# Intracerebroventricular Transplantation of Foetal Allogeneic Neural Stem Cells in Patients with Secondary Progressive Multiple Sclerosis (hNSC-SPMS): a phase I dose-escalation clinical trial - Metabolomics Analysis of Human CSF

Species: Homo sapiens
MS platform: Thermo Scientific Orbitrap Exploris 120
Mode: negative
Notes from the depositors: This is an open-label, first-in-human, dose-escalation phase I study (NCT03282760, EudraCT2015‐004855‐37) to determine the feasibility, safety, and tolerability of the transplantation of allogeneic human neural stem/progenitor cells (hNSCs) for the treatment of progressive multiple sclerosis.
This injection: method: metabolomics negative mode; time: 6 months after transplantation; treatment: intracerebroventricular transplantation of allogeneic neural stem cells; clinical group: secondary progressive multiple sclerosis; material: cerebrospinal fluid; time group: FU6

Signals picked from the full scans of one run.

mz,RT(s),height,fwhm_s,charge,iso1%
116.9725,3,1.3e5,2,-,-
87.0088,4,1.0e5,13,-,-
116.9725,5,1.3e5,4,-,-
86.0248,5,1.1e5,2,-,-
93.0207,6,8.9e4,5,-,-
115.0401,7,1.1e5,10,-,-
116.9725,8,1.4e5,2,-,-
68.0142,8,1.3e5,6,-,-
93.0207,8,9.7e4,3,-,-
96.9601,11,2.0e5,5,-,-
93.0207,13,1.1e5,4,-,-
86.0248,14,1.1e5,12,-,-
93.0207,14,1.1e5,2,-,-
116.9725,15,1.3e5,2,-,-
87.0088,17,1.0e5,2,-,-
116.9725,17,1.3e5,2,-,-
93.0207,18,1.1e5,4,-,-
115.0401,18,1.1e5,12,-,-
116.9725,19,1.4e5,7,-,-
86.0248,20,1.1e5,2,-,-
160.9769,20,8.6e4,14,-,-
93.0207,20,1.1e5,2,-,-
86.0248,21,1.1e5,1,-,-
86.0248,24,1.1e5,4,-,-
87.0452,24,7.4e4,5,-,-
93.0207,25,1.1e5,5,-,-
188.9718,26,6.9e4,8,-,-
87.0452,26,8.3e4,3,-,-
116.9725,26,1.2e5,4,-,-
93.0207,27,1.1e5,2,-,-
68.0142,29,1.6e5,23,-,-
93.0207,29,1.1e5,2,-,-
155.0018,31,1.2e5,5,-,-
87.0087,33,2.4e5,2,-,-
216.8538,33,8.5e4,1,-,-
325.0654,33,6.9e4,2,-,-
244.9395,33,5.1e5,1,-,-
200.9496,33,2.5e5,1,-,-
439.5634,33,1.0e5,4,2,40
101.0244,33,8.0e5,3,1,4
156.9598,33,1.4e5,1,-,-
432.1260,34,1.8e5,3,1,16
421.0559,34,1.5e5,3,1,19
294.9931,34,1.2e5,3,-,-
329.9405,34,1.1e5,3,-,-
320.0624,34,6.8e4,3,-,-
303.0835,34,8.7e5,6,1,14
98.9559,34,4.3e5,1,-,-
215.5593,34,3.8e5,3,2,24
285.0729,34,3.1e5,6,-,-
242.0669,34,2.5e5,6,-,-
302.0518,34,2.2e5,6,-,-
521.6428,34,1.2e5,3,-,-
627.2072,34,1.2e5,3,2,67
184.9548,34,1.2e6,2,1,6
203.9474,34,6.6e5,3,1,7
185.9549,34,1.6e5,3,-,-
115.0401,34,1.4e5,11,-,-
116.9492,34,1.3e5,3,-,-
118.9421,34,1.0e5,2,-,-
97.0408,34,9.7e4,14,-,-
87.0452,34,9.6e4,8,-,-
376.0951,34,8.8e4,3,-,-
291.9449,34,8.2e4,3,-,-
457.1166,34,8.1e4,3,-,-
175.9526,34,6.8e4,3,-,-
182.9602,34,6.7e4,2,-,-
290.9450,34,9.4e5,2,-,-
435.0451,34,8.0e5,4,-,-
310.9692,34,6.0e5,3,1,8
405.0286,34,3.8e5,3,1,16
289.0678,34,3.5e5,6,-,-
247.4381,34,2.1e5,2,-,-
294.9404,34,2.0e5,2,-,-
401.0507,34,2.0e5,3,-,-
271.0572,34,1.6e5,3,-,-
140.9649,34,1.5e5,2,-,-
537.9314,34,1.3e5,2,-,-
358.5368,34,1.3e5,4,-,-
256.9395,34,1.2e5,2,-,-
330.9380,34,1.1e5,2,-,-
404.9285,34,7.9e4,2,-,-
241.8937,34,7.8e4,2,-,-
462.9435,34,7.1e4,2,-,-
178.9507,34,6.6e4,2,-,-
202.9496,35,1.5e6,2,1,7
247.9372,35,4.6e5,2,-,-
439.9636,35,4.1e5,3,-,-
440.9615,35,4.0e5,2,-,-
196.8853,35,3.0e5,2,-,-
293.9429,35,2.8e5,3,-,-
310.9532,35,2.8e5,2,-,-
168.9993,35,2.6e5,2,-,-
328.9426,35,2.6e5,2,-,-
299.0934,35,1.8e5,5,-,-
538.9290,35,1.7e5,2,-,-
366.8887,35,1.5e5,3,-,-
279.9371,35,1.3e5,2,-,-
158.9598,35,1.3e5,2,-,-
443.8721,35,1.3e5,2,-,-
496.8816,35,1.1e5,2,-,-
476.9133,35,1.1e5,2,1,32
275.0078,35,1.0e5,3,-,-
312.9535,35,9.8e4,2,-,-
160.9391,35,8.3e4,2,-,-
353.8988,35,8.0e4,2,-,-
442.9595,35,7.5e4,2,-,-
130.9649,35,7.5e4,2,-,-
258.9944,35,7.1e4,2,-,-
438.9665,35,1.0e6,2,-,-
292.9450,35,5.5e5,2,-,-
213.0017,35,5.3e5,3,-,-
273.0103,35,4.9e5,3,-,-
345.9045,35,3.7e5,2,-,-
346.9022,35,3.6e5,2,-,-
274.9722,35,2.2e5,3,-,-
461.1462,35,2.0e5,3,-,-
250.9325,35,1.5e5,3,-,-
355.5771,35,1.4e5,2,-,-
495.8839,35,1.3e5,2,-,-
206.9426,35,9.2e4,2,-,-
147.0187,35,7.9e4,2,-,-
273.0229,35,7.8e4,2,-,-
367.8864,35,7.6e4,2,-,-
237.9531,35,7.3e4,2,-,-
344.9067,35,8.8e5,3,-,-
536.9338,35,3.6e5,2,-,-
442.8743,35,2.7e5,2,-,-
293.0449,35,2.4e5,5,-,-
326.9341,35,2.3e5,3,-,-
240.8958,35,1.4e5,2,-,-
436.0484,35,1.4e5,3,-,-
254.9492,35,1.3e5,2,-,-
86.0248,35,1.2e5,10,-,-
444.8695,35,1.2e5,2,-,-
494.8864,35,1.1e5,2,-,-
244.9979,35,1.1e5,3,-,-
334.9751,35,9.5e4,2,-,-
124.0404,35,9.5e4,2,-,-
289.9479,35,7.2e4,3,-,-
121.0295,35,7.2e4,4,-,-
170.0002,35,6.7e4,2,-,-
85.0294,35,5.8e5,2,-,-
406.9924,35,4.9e5,3,-,-
420.9938,35,3.5e5,4,-,-
630.9936,35,1.6e5,2,1,40
460.9484,35,1.5e5,3,-,-
518.9612,35,1.4e5,2,-,-
210.0242,35,1.3e5,1,-,-
558.9156,35,1.3e5,2,-,-
424.9015,35,1.2e5,3,-,-
248.9784,36,4.9e5,1,-,-
254.9816,36,4.8e5,5,-,-
289.9910,36,2.1e5,4,1,24
196.9231,36,2.0e5,2,-,-
132.9002,36,2.0e5,3,-,-
259.0225,36,1.8e5,5,-,-
425.0030,36,1.6e5,3,-,-
405.0162,36,1.6e5,2,-,-
304.8980,36,1.4e5,2,-,-
98.9559,36,7.3e5,4,-,-
135.8948,36,5.1e5,3,-,-
189.8543,36,2.6e5,3,-,-
210.0286,36,1.8e5,5,-,-
168.9140,36,1.5e5,2,-,-
348.8145,36,1.0e5,2,-,-
408.9240,36,7.2e4,2,-,-
284.9122,36,1.5e6,4,1,10
283.9141,36,1.1e6,4,-,-
264.9434,36,7.7e5,2,-,-
188.8564,36,5.5e5,2,-,-
260.0776,36,5.5e5,6,-,-
266.9403,36,2.6e5,2,-,-
98.9644,36,1.2e5,5,-,-
136.8917,37,1.4e6,3,-,-
154.9987,37,3.4e5,2,-,-
208.8573,37,2.8e5,3,-,-
302.0994,37,1.6e5,4,-,-
156.9159,37,1.4e5,3,-,-
73.0295,37,1.3e5,10,-,-
268.8511,37,1.3e5,2,-,-
247.0571,37,1.1e5,3,-,-
154.9188,37,5.1e5,2,-,-
216.9094,37,4.9e5,4,-,-
194.0273,37,4.4e5,3,-,-
599.1942,37,4.1e5,2,-,-
133.0142,37,3.9e5,2,-,-
189.0042,37,3.8e5,2,-,-
188.0564,37,2.3e5,3,-,-
137.8918,37,1.8e5,3,-,-
113.0130,37,1.7e5,2,-,-
93.0207,37,1.7e5,9,-,-
220.9157,37,1.6e5,3,-,-
261.0728,37,1.1e5,5,-,-
85.0294,37,1.4e6,4,-,-
206.8605,37,3.9e5,3,-,-
132.9368,37,3.9e5,2,-,-
145.0143,37,2.5e5,3,-,-
146.0459,37,2.5e5,2,-,-
423.0738,37,2.4e5,3,-,-
